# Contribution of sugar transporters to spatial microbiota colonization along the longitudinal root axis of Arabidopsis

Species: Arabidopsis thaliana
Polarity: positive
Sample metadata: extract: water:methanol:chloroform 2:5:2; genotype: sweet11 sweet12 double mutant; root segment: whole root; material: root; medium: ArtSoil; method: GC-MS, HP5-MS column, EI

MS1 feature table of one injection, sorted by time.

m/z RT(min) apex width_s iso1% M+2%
72.0 15.95 4.5e3 3 - -
175.0 15.95 2.8e3 3 - -
201.0 15.95 2.3e3 3 - -
99.0 15.95 3.6e3 3 - -
185.0 16.00 2.5e3 3 - -
227.0 16.00 1.1e4 2 26 -
130.0 16.00 7.9e3 2 - -
186.0 16.00 7.4e3 2 - -
213.0 16.00 5.1e3 2 - -
158.0 16.00 4.9e3 2 - -
84.0 16.00 4.6e3 2 - -
233.0 16.00 4.3e3 3 - -
232.1 16.00 4.2e3 2 - -
128.0 16.00 3.9e3 2 - -
142.0 16.00 3.4e3 3 - -
170.0 16.00 3.1e3 2 - -
156.0 16.00 2.7e3 3 - -
144.0 16.00 2.1e3 2 - -
257.1 16.00 7.1e3 2 - -
202.1 16.00 6.7e3 2 - -
89.0 16.00 2.8e3 2 - -
230.1 16.00 2.8e3 4 - -
216.1 16.00 2.5e3 3 - -
184.0 16.00 2.5e3 3 - -
383.1 16.01 6.0e3 2 40 19
215.0 16.01 2.3e3 6 - -
155.0 16.01 2.6e3 4 - -
85.1 16.01 5.2e3 2 - -
83.0 16.01 2.2e3 4 - -
71.1 16.02 6.7e3 2 - -
437.2 16.02 5.6e3 11 43 -
290.1 16.02 2.1e3 2 - -
187.0 16.02 4.0e3 3 - -
113.0 16.02 2.5e3 3 - -
308.1 16.05 1.9e4 2 32 12
146.1 16.05 7.1e3 2 - -
410.1 16.05 2.8e3 1 33 21
118.0 16.05 2.4e3 2 - -
382.1 16.05 2.1e3 2 - -
324.1 16.06 2.4e3 4 - -
